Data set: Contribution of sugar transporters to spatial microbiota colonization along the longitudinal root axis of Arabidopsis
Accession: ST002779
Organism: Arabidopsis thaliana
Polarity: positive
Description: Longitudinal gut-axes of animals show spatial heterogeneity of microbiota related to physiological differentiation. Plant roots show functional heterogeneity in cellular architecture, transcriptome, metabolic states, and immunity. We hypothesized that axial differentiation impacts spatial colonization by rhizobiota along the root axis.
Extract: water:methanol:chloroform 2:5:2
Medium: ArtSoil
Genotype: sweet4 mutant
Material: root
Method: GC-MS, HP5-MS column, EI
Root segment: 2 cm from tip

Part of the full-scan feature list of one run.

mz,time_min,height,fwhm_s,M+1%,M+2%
84.0,14.76,4.8e3,3,-,-
288.1,14.76,2.1e3,2,-,-
405.1,14.76,1.5e3,2,-,-
128.1,14.80,7.0e3,2,-,-
230.1,14.80,6.7e3,2,-,-
200.1,14.80,3.3e3,2,-,-
228.1,14.80,2.8e3,2,-,-
176.1,14.80,2.5e3,2,-,-
329.1,14.80,2.0e3,2,-,-
313.2,14.80,1.8e3,2,-,-
434.2,14.80,1.6e3,2,-,-
140.0,14.80,2.9e3,2,-,-
429.2,14.80,2.2e3,2,-,-
330.1,14.80,1.8e3,2,-,-
214.0,14.80,1.5e3,2,-,-
428.2,14.81,4.4e3,2,-,-
272.1,14.81,1.6e3,3,-,-
518.3,14.81,7.6e3,1,45,29
273.1,14.81,4.8e3,2,-,-
403.2,14.81,3.1e3,2,-,-
404.1,14.81,1.4e3,2,-,-
304.0,14.81,1.4e3,3,-,-
154.1,14.82,1.0e4,2,-,-
303.1,14.82,3.9e3,2,-,-
155.1,14.82,3.0e3,3,-,-
254.1,14.82,4.2e3,2,-,-
406.1,14.82,1.5e3,2,38,-
242.0,14.86,3.0e3,2,-,-
389.1,14.86,2.3e3,2,-,-
316.0,14.86,2.3e3,2,-,-
299.2,14.87,6.6e3,2,-,-
210.1,14.90,3.1e3,2,-,-
293.1,14.90,2.8e3,2,-,-
228.1,14.90,2.0e3,2,-,-
324.1,14.90,1.7e3,2,-,-
172.0,14.90,4.0e3,2,-,-
332.1,14.90,1.8e3,2,-,-
191.1,14.90,1.2e4,2,19,13
219.1,14.90,9.2e3,2,-,-
190.1,14.90,6.9e3,2,-,-
101.0,14.90,5.7e3,2,-,-
177.1,14.90,5.5e3,2,-,-
143.0,14.90,4.9e3,2,-,-
214.0,14.90,4.6e3,2,-,-
102.0,14.90,3.9e3,2,-,-
186.1,14.90,3.4e3,2,-,-
175.0,14.90,3.4e3,2,23,-
243.0,14.90,3.1e3,3,-,-
83.0,14.90,2.7e3,3,-,-
188.0,14.90,2.5e3,3,-,-
232.1,14.90,2.5e3,2,-,-
215.1,14.90,2.3e3,2,-,-
269.0,14.90,2.3e3,2,-,-
216.1,14.90,2.2e3,2,-,-
275.1,14.90,2.0e3,2,-,-
113.0,14.90,1.9e3,4,-,-
279.1,14.90,1.9e3,2,-,-
187.0,14.90,1.8e3,2,-,-
88.0,14.90,1.7e3,2,-,-
270.0,14.90,1.6e3,2,-,-
291.1,14.91,1.1e4,2,31,-
277.1,14.91,1.1e4,2,-,-
305.1,14.91,1.1e4,2,34,-
201.1,14.91,1.0e4,2,-,-
130.0,14.91,1.0e4,3,-,-
230.1,14.91,8.3e3,2,-,-
235.1,14.91,7.9e3,2,23,10
72.1,14.91,6.7e3,3,-,-
231.1,14.91,5.9e3,2,-,-
221.0,14.91,5.8e3,2,22,22
163.0,14.91,5.6e3,2,20,17
234.1,14.91,5.4e3,2,-,-
203.1,14.91,4.4e3,2,-,-
268.1,14.91,4.3e3,2,-,-
376.2,14.91,3.7e3,2,31,18
274.1,14.91,3.6e3,2,-,-
116.0,14.91,3.4e3,3,-,-
246.1,14.91,3.2e3,2,-,-
300.1,14.91,3.2e3,2,29,-
245.0,14.91,3.2e3,2,-,-
337.2,14.91,3.0e3,2,36,16
169.0,14.91,3.0e3,2,-,-
244.1,14.91,2.9e3,2,-,-
273.1,14.91,2.7e3,1,-,-
247.1,14.91,2.4e3,2,-,-
145.0,14.91,2.4e3,3,-,-
365.2,14.91,2.1e3,2,34,-
114.0,14.91,2.1e3,2,-,-
302.1,14.91,2.0e3,2,-,-
347.1,14.91,2.0e3,1,33,-
262.1,14.91,1.8e3,2,-,-
156.0,14.91,1.8e3,2,-,-
344.1,14.91,1.7e3,2,36,-
265.1,14.91,1.5e3,2,22,-
178.0,14.91,1.4e3,2,-,-
151.0,14.91,1.4e3,3,-,-
278.1,14.91,3.6e3,2,-,-
173.0,14.91,3.0e3,2,-,-
304.1,14.91,1.7e3,2,-,-
374.1,14.91,1.5e3,2,-,-
259.0,14.91,1.5e3,2,-,-
342.0,14.91,1.7e3,2,-,-
202.1,14.92,5.1e3,2,-,-
328.1,14.93,2.5e3,2,34,-
179.0,14.95,3.2e3,2,-,-
281.0,14.95,2.7e3,2,-,-
354.0,14.95,1.4e3,2,-,-
280.1,14.95,4.5e3,2,-,-
333.1,14.95,2.1e3,2,-,-
246.0,14.96,1.7e3,2,-,-
245.1,14.96,4.0e3,2,-,-
157.0,14.96,3.8e3,2,-,-
390.1,14.97,2.0e3,2,-,-
315.0,14.97,1.5e3,2,-,-
299.2,14.97,2.8e3,2,-,-
244.1,15.01,8.1e3,2,-,-
205.1,15.01,9.8e3,2,22,-
319.2,15.02,6.6e3,2,29,17
307.1,15.02,1.5e3,2,31,-
363.1,15.06,1.3e3,1,-,-
231.0,15.07,1.5e3,2,-,-
462.1,15.07,1.5e3,2,41,-
319.1,15.07,2.2e3,2,26,24
160.0,15.08,3.3e3,2,-,-
257.0,15.09,1.6e3,2,-,-
117.0,15.09,1.1e4,2,-,-
334.1,15.09,5.8e3,2,31,-
359.1,15.09,4.1e3,2,-,-
345.1,15.09,3.5e3,2,-,-
305.1,15.09,2.2e3,3,-,-
260.0,15.09,1.8e3,2,-,-
205.1,15.09,1.2e4,2,23,-
304.1,15.09,3.2e3,2,-,-
259.1,15.09,3.0e3,2,-,-
331.1,15.09,2.8e3,2,-,-
215.0,15.09,2.6e3,2,-,-
449.2,15.09,2.5e3,2,-,-
303.1,15.09,2.3e3,2,-,-
360.1,15.09,1.7e3,2,-,-
258.0,15.09,1.5e3,2,-,-
361.1,15.10,2.8e3,2,-,-
450.2,15.10,1.8e3,4,-,-
505.1,15.12,1.7e3,1,38,21
221.0,15.12,8.2e3,2,23,18
430.1,15.12,2.4e3,2,-,-
283.0,15.12,2.3e3,2,26,23
342.0,15.12,1.7e3,2,-,-
355.1,15.13,5.4e3,2,35,-
503.1,15.13,5.1e3,2,-,-
341.0,15.13,4.3e3,2,-,-
282.0,15.13,4.2e3,2,-,-
415.0,15.13,2.9e3,2,36,29
295.0,15.13,1.5e3,2,-,-
429.1,15.13,5.0e3,2,-,-
504.1,15.13,2.7e3,2,-,-
357.0,15.13,1.7e3,2,-,-
326.9,15.13,1.5e3,2,29,-
431.1,15.13,1.4e3,2,45,-
343.0,15.13,1.3e3,2,-,-
217.1,15.17,1.2e4,2,26,15
169.0,15.17,1.3e3,2,-,-
361.2,15.17,3.7e3,2,28,20
157.0,15.17,1.6e3,3,-,-
319.1,15.19,1.5e3,3,35,-
333.0,15.21,1.7e3,2,-,-
332.1,15.24,1.4e3,3,-,-
331.1,15.25,1.9e3,4,-,-
227.0,15.28,2.5e3,2,-,-
292.1,15.32,4.7e3,2,30,15
333.1,15.32,4.1e3,3,34,-
170.0,15.33,1.4e3,2,-,-
155.0,15.33,1.4e3,2,-,-
103.0,15.33,1.1e4,2,14,-
117.0,15.33,7.9e3,3,-,-
361.1,15.33,5.8e3,2,34,18
319.1,15.33,4.7e3,3,30,23
143.0,15.33,3.7e3,2,-,-
291.1,15.33,3.7e3,2,-,-
190.1,15.33,3.3e3,2,-,-
245.1,15.33,1.9e3,2,-,-
163.0,15.33,1.8e3,2,20,-
331.1,15.33,1.8e3,2,-,-
244.1,15.33,1.5e3,2,-,-
232.0,15.33,1.5e3,2,-,-
177.0,15.33,1.4e3,2,-,-
133.0,15.33,9.9e3,2,-,-
305.1,15.33,6.1e3,2,35,22
231.0,15.33,5.1e3,2,-,-
203.1,15.33,4.3e3,2,-,-
243.1,15.33,4.0e3,2,-,-
169.1,15.33,3.8e3,2,-,-
221.1,15.33,3.5e3,2,22,17
435.2,15.33,3.4e3,2,37,29
345.1,15.33,3.2e3,2,27,-
157.0,15.33,3.1e3,2,-,-
89.0,15.33,2.7e3,3,-,-
271.0,15.33,2.7e3,2,29,-
332.1,15.33,2.2e3,2,-,-
229.0,15.33,2.0e3,2,-,-
230.1,15.33,1.8e3,2,-,-
233.0,15.33,1.7e3,2,-,-
161.0,15.33,1.3e3,2,-,-
317.1,15.34,2.2e3,2,-,-
113.0,15.34,1.9e3,3,-,-
175.0,15.34,1.5e3,2,-,-
157.1,15.38,2.7e3,2,-,-
247.1,15.38,1.6e3,2,-,-
159.0,15.38,1.4e3,2,-,-
291.1,15.39,3.0e3,2,-,-
293.2,15.44,8.3e3,2,31,11
237.1,15.44,1.7e3,2,-,-
340.1,15.46,3.4e3,2,31,22
211.0,15.46,7.2e3,2,14,14
243.0,15.46,4.3e3,2,25,21
201.1,15.47,2.1e3,5,-,-
447.1,15.48,2.9e3,2,38,25
190.0,15.48,2.0e3,2,-,-
332.1,15.49,1.8e3,2,-,-
311.2,15.50,1.5e3,1,24,-
230.0,15.51,2.3e3,2,-,-
161.1,15.52,3.1e3,2,-,-
116.1,15.52,6.8e3,2,-,-
88.0,15.53,1.7e3,2,-,-
361.2,15.53,2.6e3,3,38,17
160.1,15.54,4.1e3,1,-,-
144.0,15.54,1.4e3,3,-,-
374.2,15.54,1.3e3,2,36,29
102.0,15.54,2.6e3,3,-,-
407.1,15.54,1.4e3,2,-,-
189.0,15.55,1.2e4,2,-,-
157.0,15.55,6.9e3,2,-,-
143.0,15.55,5.5e3,2,-,-
190.0,15.55,3.7e3,2,-,-
278.1,15.55,3.5e3,2,-,-
220.1,15.55,2.6e3,2,-,-
175.0,15.55,1.9e3,3,-,-
158.0,15.55,1.7e3,2,-,-
269.0,15.55,1.3e3,2,-,-
307.1,15.55,1.1e4,2,28,11
204.1,15.55,1.0e4,2,-,-
277.1,15.55,9.7e3,2,-,-
129.0,15.55,9.4e3,2,-,-
433.2,15.55,8.4e3,2,36,-
359.2,15.55,8.2e3,2,39,-
191.0,15.55,7.9e3,2,21,16
221.1,15.55,6.4e3,3,27,-
435.2,15.55,6.1e3,2,33,24
229.1,15.55,5.9e3,2,-,-
331.1,15.55,5.8e3,2,36,-
245.1,15.55,3.3e3,2,29,-
345.1,15.55,3.1e3,2,-,-
230.1,15.55,2.3e3,2,-,-
279.1,15.55,2.3e3,2,22,-
231.1,15.55,2.1e3,2,-,-
406.1,15.55,1.7e3,2,-,-
379.1,15.55,1.7e3,2,41,25
169.0,15.55,1.4e3,2,-,-
291.1,15.55,3.1e3,2,-,-
423.2,15.55,2.3e3,2,-,-
405.1,15.55,1.5e3,2,-,-
203.0,15.55,1.4e3,2,-,-
297.0,15.57,2.2e3,3,29,-
281.0,15.58,2.9e3,3,-,-
369.1,15.58,1.4e3,2,-,-
295.1,15.58,2.7e3,3,-,-
140.0,15.59,9.3e3,2,-,-
246.1,15.61,1.3e3,2,-,-
175.0,15.63,1.9e3,2,-,-
108.0,15.63,1.5e3,2,-,-
158.0,15.63,1.5e3,2,-,-
151.0,15.63,1.4e3,2,-,-
177.0,15.63,1.3e3,2,-,-
70.1,15.63,9.4e3,2,-,-
112.1,15.63,8.2e3,2,-,-
135.1,15.63,6.3e3,2,-,-
93.0,15.63,6.1e3,2,-,-
87.0,15.63,4.8e3,2,-,-
154.1,15.63,4.5e3,2,-,-
68.1,15.63,4.4e3,2,-,-
174.1,15.63,4.2e3,2,-,-
91.0,15.63,4.1e3,2,-,-
88.0,15.63,2.5e3,2,-,-
167.1,15.63,2.1e3,1,-,-
168.1,15.63,2.1e3,2,-,-
137.1,15.63,1.7e3,2,-,-
297.1,15.63,1.4e3,1,33,-
124.1,15.63,1.3e3,2,-,-
257.2,15.63,1.2e4,2,28,-
89.0,15.63,1.2e4,2,-,-
109.1,15.63,1.1e4,1,-,-
85.1,15.63,1.0e4,2,-,-
99.1,15.63,9.8e3,2,-,-
299.2,15.63,9.1e3,2,29,13
227.1,15.63,8.6e3,2,-,-
188.1,15.63,7.9e3,2,-,-
173.0,15.63,7.6e3,2,-,-
215.1,15.63,7.6e3,2,-,-
213.1,15.63,7.0e3,2,21,-
101.0,15.63,6.9e3,2,-,-
107.0,15.63,6.5e3,2,-,-
115.0,15.63,6.5e3,2,-,-
157.0,15.63,6.3e3,2,-,-
199.1,15.63,5.9e3,2,-,-
283.2,15.63,5.7e3,2,31,-
96.1,15.63,5.5e3,2,-,-
195.1,15.63,5.3e3,2,-,-
121.0,15.63,5.3e3,2,-,-
82.0,15.63,4.5e3,2,-,-
125.1,15.63,4.5e3,1,-,-
255.1,15.63,4.3e3,1,29,-
86.1,15.63,4.2e3,2,-,-
327.2,15.63,4.2e3,2,-,-
123.0,15.63,4.0e3,2,-,-
216.1,15.63,3.5e3,2,-,-
172.1,15.63,3.4e3,2,-,-
113.0,15.63,3.2e3,2,-,-
311.2,15.63,3.1e3,2,-,-
182.1,15.63,3.0e3,2,-,-
219.1,15.63,2.8e3,2,-,-
110.0,15.63,2.7e3,3,-,-
139.1,15.63,2.7e3,2,-,-
153.1,15.63,2.7e3,2,-,-
163.0,15.63,2.5e3,2,19,-
228.1,15.63,2.4e3,1,-,-
90.0,15.63,2.4e3,2,-,-
181.0,15.63,1.8e3,1,-,-
94.0,15.63,1.6e3,2,-,-
238.1,15.63,1.4e3,1,-,-
156.0,15.63,1.3e3,2,-,-
183.0,15.63,1.3e3,2,-,-
361.2,15.64,8.2e3,2,-,-
241.1,15.64,6.4e3,2,23,-
204.1,15.64,5.1e3,2,-,-
169.0,15.64,3.5e3,2,-,-
155.0,15.64,2.8e3,2,-,-
209.1,15.64,2.4e3,3,-,-
141.0,15.64,2.2e3,2,-,-
200.1,15.64,1.7e3,2,-,-
363.1,15.64,1.5e3,2,35,-
196.1,15.64,1.5e3,2,-,-
136.0,15.64,1.3e3,2,-,-
92.0,15.64,1.3e3,2,-,-
273.1,15.64,1.3e3,2,-,-
362.1,15.64,3.4e3,2,-,-
259.1,15.64,2.0e3,3,28,-
331.1,15.65,2.5e3,3,-,-
205.1,15.70,9.2e3,2,-,-
319.2,15.70,9.4e3,2,31,20
305.1,15.70,9.4e3,2,-,-
189.0,15.70,4.2e3,2,-,-
306.1,15.70,3.4e3,2,-,-
423.1,15.70,1.7e3,2,29,24
292.1,15.70,1.2e4,2,34,19
333.1,15.70,1.2e4,2,32,17
307.1,15.70,3.8e3,2,26,-
277.1,15.70,3.5e3,2,29,20
359.1,15.70,2.6e3,2,-,-
433.1,15.70,2.0e3,2,-,-
435.2,15.70,1.9e3,1,40,-
229.0,15.70,1.6e3,2,-,-
206.0,15.71,2.4e3,4,-,-
318.1,15.71,2.0e3,2,-,-
201.1,15.72,2.6e3,2,-,-
204.1,15.73,7.5e3,3,-,-
264.0,15.73,1.6e3,2,-,-
234.0,15.74,2.4e3,2,-,-
220.0,15.74,1.6e3,3,-,-
156.1,15.88,6.9e3,2,-,-
354.1,15.88,5.2e3,2,39,16
155.0,15.88,3.2e3,2,-,-
128.0,15.88,3.0e3,2,-,-
333.1,15.92,3.9e3,2,-,-
334.1,15.92,1.6e3,2,-,-
292.0,15.92,1.5e3,2,-,-
101.0,15.94,9.2e3,3,-,-
115.0,15.94,3.8e3,3,-,-
187.0,15.94,2.8e3,3,-,-
359.1,15.94,1.1e4,2,31,26
116.0,15.94,6.3e3,3,-,-
173.0,15.94,5.8e3,2,-,-
72.0,15.94,5.7e3,3,-,-
172.1,15.94,5.3e3,2,-,-
132.0,15.94,4.5e3,3,-,-
244.1,15.94,4.5e3,2,-,-
174.0,15.94,3.5e3,2,-,-
285.0,15.94,1.8e3,2,-,-
374.2,15.94,1.0e4,2,33,21
188.1,15.94,5.2e3,2,-,-
102.0,15.94,3.0e3,3,-,-
175.0,15.94,2.7e3,3,-,-
86.0,15.94,2.2e3,3,-,-
201.0,15.94,2.2e3,3,-,-
200.0,15.94,1.3e3,3,-,-
99.0,15.95,3.3e3,3,-,-
70.0,15.95,2.8e3,4,-,-
242.0,15.95,2.1e3,3,-,-
171.0,15.95,6.5e3,3,-,-
199.0,15.99,1.4e3,8,-,-
89.0,15.99,2.7e3,3,-,-
215.0,15.99,2.2e3,12,-,-
